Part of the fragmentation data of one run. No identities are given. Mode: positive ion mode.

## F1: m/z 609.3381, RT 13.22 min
top, 50-100%: [609.341]
mid, 5-20%: [264.051,264.171]
low, 0-5%: [496.652,276.154,343.191,435.677,104.991,327.150,371.241,607.308,216.004,282.282,444.176,310.307,184.888,466.818,275.124,302.894,408.934,558.708,237.969,283.284,511.250,606.617,521.189,332.168,427.204]

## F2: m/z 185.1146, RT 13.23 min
top, 50-100%: [185.116]
mid, 5-20%: [143.980,159.091,161.969,164.002,150.961,171.974,179.976,114.956,173.994,163.001,166.097]
low, 0-5%: [121.966]

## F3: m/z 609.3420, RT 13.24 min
top, 50-100%: [609.337]
mid, 5-20%: [186.126,605.804]
low, 0-5%: [432.849,450.244,607.352,404.851,408.884,190.903,364.946,125.085,343.066,103.008,258.814,607.616,286.991,215.999,399.173,606.595,222.853,607.306,593.321,607.589,285.122,606.410,607.418]

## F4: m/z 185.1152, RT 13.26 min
top, 50-100%: [185.113]
mid, 5-20%: [161.974,162.998,168.039,117.983]

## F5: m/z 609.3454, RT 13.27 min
top, 50-100%: [609.339]
mid, 5-20%: [595.028,364.931,80.948,329.817,607.321]
low, 0-5%: [309.323,605.991,281.140,233.068,341.161,138.058,563.456,272.918,350.746,439.209,351.363,382.751,474.928,366.165,468.789,607.394,607.527,395.170,606.413]

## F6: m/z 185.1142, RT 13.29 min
top, 50-100%: [185.116]
high, 20-50%: [162.995]
mid, 5-20%: [134.963,145.977,179.974,116.969,122.957]

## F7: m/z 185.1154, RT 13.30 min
top, 50-100%: [185.115]
high, 20-50%: [162.994]
mid, 5-20%: [161.972,163.994,177.014,92.949,145.954,131.964,178.960,148.949]
low, 0-5%: [126.968,142.098]

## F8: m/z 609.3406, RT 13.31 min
top, 50-100%: [609.345]
mid, 5-20%: [206.890,173.989,177.128]
low, 0-5%: [109.099,373.205,447.216,449.894,155.049,323.307,323.152,432.862,588.974,439.233,595.972,295.899,299.055,401.165,607.331,592.558,600.855,606.384,215.071,606.507,607.516,419.211,494.934,607.780]

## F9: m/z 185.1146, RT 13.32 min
top, 50-100%: [185.114]
high, 20-50%: [161.969]
mid, 5-20%: [117.977,163.964,162.990,143.959,102.959,125.069,163.997,167.117,173.009,178.967,179.950,140.079,165.013,116.972,115.954,148.960]

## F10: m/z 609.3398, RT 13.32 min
top, 50-100%: [609.340]
mid, 5-20%: [607.400]
low, 0-5%: [373.825,252.967,311.320,425.993,163.148,177.010,400.810,379.167,408.893,324.295,607.583,368.080,566.839,605.996,173.993,295.156,433.302,606.386,606.591,553.428,592.355,353.839,533.254,607.336,591.198,465.902]

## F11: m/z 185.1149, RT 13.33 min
top, 50-100%: [185.115]
mid, 5-20%: [163.988,162.988,161.967,179.980,173.995]
low, 0-5%: [115.962]

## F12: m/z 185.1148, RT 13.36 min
top, 50-100%: [185.115]
mid, 5-20%: [162.942,161.966,162.994,143.959,119.965,164.980,114.955]
low, 0-5%: [173.005,163.960,179.980,174.984]

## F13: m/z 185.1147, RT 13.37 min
top, 50-100%: [185.115]
high, 20-50%: [162.987]
mid, 5-20%: [161.963,159.970,143.999,132.967,122.958]
low, 0-5%: [121.958,165.170,163.988]

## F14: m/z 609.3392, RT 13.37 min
top, 50-100%: [609.342]
mid, 5-20%: [279.827,386.896,410.855]
low, 0-5%: [210.118,149.049,322.880,169.041,309.321,422.823,417.900,547.169,294.300,478.975,493.455,529.448,303.287,308.819,520.241,527.820,607.398,527.548,570.820,257.036,376.017,187.902,210.927,464.363]

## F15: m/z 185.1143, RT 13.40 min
top, 50-100%: [185.116]
mid, 5-20%: [162.991,163.988,116.975,143.963,180.982]
low, 0-5%: [161.972,85.039,133.969,135.979,116.947]

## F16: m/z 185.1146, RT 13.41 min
top, 50-100%: [185.115]
mid, 5-20%: [162.995,161.967,164.983,121.964]
low, 0-5%: [123.960,117.964,122.964,172.990,145.933,148.961,143.961]

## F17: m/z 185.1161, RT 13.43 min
top, 50-100%: [185.113]
high, 20-50%: [163.987,162.994,143.959]
mid, 5-20%: [161.968,122.959,181.974,133.975,172.990,90.973,128.964,168.075,160.971]
low, 0-5%: [116.972]

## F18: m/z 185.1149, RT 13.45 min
top, 50-100%: [185.116]
high, 20-50%: [162.991]
mid, 5-20%: [114.953,179.978,161.979,173.985,172.978,140.046,132.965,123.965,143.947,80.944]
low, 0-5%: [134.984]

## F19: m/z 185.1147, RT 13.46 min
top, 50-100%: [185.115]
high, 20-50%: [163.984]
mid, 5-20%: [143.960,177.944,172.985,162.993,169.925,174.992,161.972,144.958,159.096,173.981]

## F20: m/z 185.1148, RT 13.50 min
top, 50-100%: [185.116]
mid, 5-20%: [162.995,163.987,148.928,117.975,144.962,178.841,132.965,168.937,127.966,164.967]
low, 0-5%: [167.834]

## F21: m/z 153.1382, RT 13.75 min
top, 50-100%: [153.140]
mid, 5-20%: [110.071]

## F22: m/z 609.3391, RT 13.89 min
top, 50-100%: [609.339]
mid, 5-20%: [607.287]
low, 0-5%: [607.384,170.963,408.936,117.093,144.075,174.974,258.222,541.379,439.320,560.747,565.427,276.976,198.061,247.073,216.005,408.893,591.204,265.830,287.002,492.770,564.929,295.891,315.923,468.772,559.889,603.659]

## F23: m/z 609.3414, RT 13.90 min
top, 50-100%: [609.340]
low, 0-5%: [551.310,468.777,232.965,270.863,364.930,237.984,175.987,408.872,239.005,426.861,505.214,319.213,408.817,607.418,550.122,561.147,383.060,540.294,572.552]

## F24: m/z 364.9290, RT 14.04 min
top, 50-100%: [364.931]
mid, 5-20%: [363.167,222.983,295.092,321.972,211.094,263.960,196.073,363.211,211.056,334.180]
low, 0-5%: [363.089,295.865]

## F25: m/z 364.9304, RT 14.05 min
top, 50-100%: [364.931]
mid, 5-20%: [237.982,363.199,235.140,322.974,275.915,325.945]
low, 0-5%: [127.108,204.867,80.948,195.977,362.179,82.947,298.990,277.219,338.906,151.068,179.056,237.948,304.974,340.112,317.925,247.990,363.145,241.895,363.301,168.042,363.253]

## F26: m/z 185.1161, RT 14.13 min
top, 50-100%: [185.116]
high, 20-50%: [162.992]
mid, 5-20%: [143.957,161.968,163.990,159.965,162.974,132.971,122.960]

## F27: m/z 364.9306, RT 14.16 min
top, 50-100%: [364.931]
mid, 5-20%: [340.863,363.177,215.061,363.205,215.979,295.875,280.916]
low, 0-5%: [295.901,173.978,217.072,363.243,320.905,326.335,361.254,216.003,197.084,240.932,324.085]

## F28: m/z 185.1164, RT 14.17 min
top, 50-100%: [185.114]
mid, 5-20%: [162.994,173.986,121.969,163.984,179.984,152.005,122.961,90.975,172.974]
low, 0-5%: [145.973]

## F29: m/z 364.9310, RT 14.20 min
top, 50-100%: [364.932]
mid, 5-20%: [363.201,173.991,237.982,216.003,80.949,168.995,292.872,363.166,215.067,281.911,246.957,195.979,193.001]
low, 0-5%: [233.931,255.927,226.941,297.924,342.820,361.131,259.909,321.919,346.156,323.903]

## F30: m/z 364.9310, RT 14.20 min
top, 50-100%: [364.930]
mid, 5-20%: [363.212,363.151,170.036,228.958,299.941,307.167,303.195,235.969,257.935,363.124,302.089,252.879,237.979,277.141,296.997]
low, 0-5%: [213.124,339.890,298.136,341.951,361.062]

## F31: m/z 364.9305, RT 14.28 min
top, 50-100%: [364.929]
mid, 5-20%: [233.075,363.012,237.980]
low, 0-5%: [295.156,192.035,281.995,351.275,297.107,363.168,206.902,241.979,281.911,363.132,302.940,253.934,340.016]

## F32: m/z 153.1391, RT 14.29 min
top, 50-100%: [153.140,121.966]
high, 20-50%: [144.983,123.959]
mid, 5-20%: [133.960,131.963,146.979,122.967,109.959,147.987,122.956]

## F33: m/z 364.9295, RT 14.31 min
top, 50-100%: [364.934]
mid, 5-20%: [237.982,322.965,348.267,363.220,173.993,255.923,129.987]

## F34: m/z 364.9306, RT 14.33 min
top, 50-100%: [364.931]
high, 20-50%: [363.190,363.153]
mid, 5-20%: [215.993,339.814,172.008,213.001,325.931,363.078,133.020,184.984,326.095,233.943]
low, 0-5%: [237.981]

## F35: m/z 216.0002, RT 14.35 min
top, 50-100%: [173.990]
high, 20-50%: [87.977]
mid, 5-20%: [90.979,133.929,169.955,133.025,192.936]
low, 0-5%: [163.149,206.016,193.003,193.023,194.000,148.977]

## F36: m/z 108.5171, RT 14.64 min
top, 50-100%: [98.013]
high, 20-50%: [87.004,96.009,98.949]
mid, 5-20%: [80.940,91.993,107.012]

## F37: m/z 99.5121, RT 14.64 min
top, 50-100%: [96.011,97.008,87.003]
high, 20-50%: [88.004,98.007,78.999]
mid, 5-20%: [89.002,80.003,83.996,87.071,78.000]

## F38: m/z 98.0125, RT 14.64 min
top, 50-100%: [87.003]
high, 20-50%: [88.006,78.999]
mid, 5-20%: [98.013,96.009]
low, 0-5%: [83.996]

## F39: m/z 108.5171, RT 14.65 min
top, 50-100%: [87.003,98.014,96.008]
mid, 5-20%: [78.000,80.937,105.015,86.006,105.002]
low, 0-5%: [99.948,98.940,98.949,99.018,77.000,94.014,99.971,88.002,96.997]

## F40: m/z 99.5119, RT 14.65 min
top, 50-100%: [87.004,97.009,88.003,96.008]
high, 20-50%: [77.999]
mid, 5-20%: [90.945,98.007,74.938,88.071,89.001]

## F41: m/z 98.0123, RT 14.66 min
top, 50-100%: [87.004,96.008]
high, 20-50%: [88.005]
mid, 5-20%: [77.998,98.013,90.944,95.987,95.011]

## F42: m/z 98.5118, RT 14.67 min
top, 50-100%: [87.004]
high, 20-50%: [96.009]
mid, 5-20%: [97.009,77.997,88.004,82.997,95.017]
low, 0-5%: [93.001,80.939,86.005,88.952,90.948,83.995,96.979,96.102]

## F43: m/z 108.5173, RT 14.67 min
top, 50-100%: [87.003]
high, 20-50%: [96.009]
mid, 5-20%: [77.998,95.011,86.005,99.948]
low, 0-5%: [98.014,90.947,100.992,80.933,81.997,104.016,90.988,82.995,103.039,84.070]

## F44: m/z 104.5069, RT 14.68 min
top, 50-100%: [91.998]
high, 20-50%: [102.004,79.996,93.017]
mid, 5-20%: [93.955,93.000,92.085,101.001]

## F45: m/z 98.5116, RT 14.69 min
top, 50-100%: [87.003,96.009]
high, 20-50%: [97.009,95.011]
mid, 5-20%: [88.003,86.005,82.996]
low, 0-5%: [90.949,77.995,89.025]

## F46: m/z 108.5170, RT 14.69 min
top, 50-100%: [87.003]
high, 20-50%: [96.009,86.006]
mid, 5-20%: [77.999,98.014,95.011]
low, 0-5%: [99.947,80.937,82.995,77.001,105.014,87.071,97.008,100.942,98.940,96.996]

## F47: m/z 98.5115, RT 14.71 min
top, 50-100%: [87.004,96.009]
mid, 5-20%: [77.998,97.010,90.945,86.043,86.007,90.009]
low, 0-5%: [89.961,88.002]

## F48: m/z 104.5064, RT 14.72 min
top, 50-100%: [93.000,92.004]
high, 20-50%: [101.005]

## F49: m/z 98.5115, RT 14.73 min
top, 50-100%: [87.004,96.009]
mid, 5-20%: [97.008,77.997,86.007]
low, 0-5%: [88.005,79.027,89.961,95.011,90.057]

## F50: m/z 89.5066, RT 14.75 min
top, 50-100%: [87.003]
mid, 5-20%: [77.998,86.005]

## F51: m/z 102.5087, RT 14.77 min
top, 50-100%: [88.023]
high, 20-50%: [97.027,79.017]
mid, 5-20%: [99.022,101.003]
low, 0-5%: [91.001,91.026,89.022,100.031,87.946,84.957,74.935]

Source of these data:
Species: Citrus sinensis
Acquired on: maXis 4G
Preparation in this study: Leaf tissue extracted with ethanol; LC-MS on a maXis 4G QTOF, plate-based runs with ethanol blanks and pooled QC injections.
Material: leaf
Extract: ethanol
Strain: Valencia orange
Study: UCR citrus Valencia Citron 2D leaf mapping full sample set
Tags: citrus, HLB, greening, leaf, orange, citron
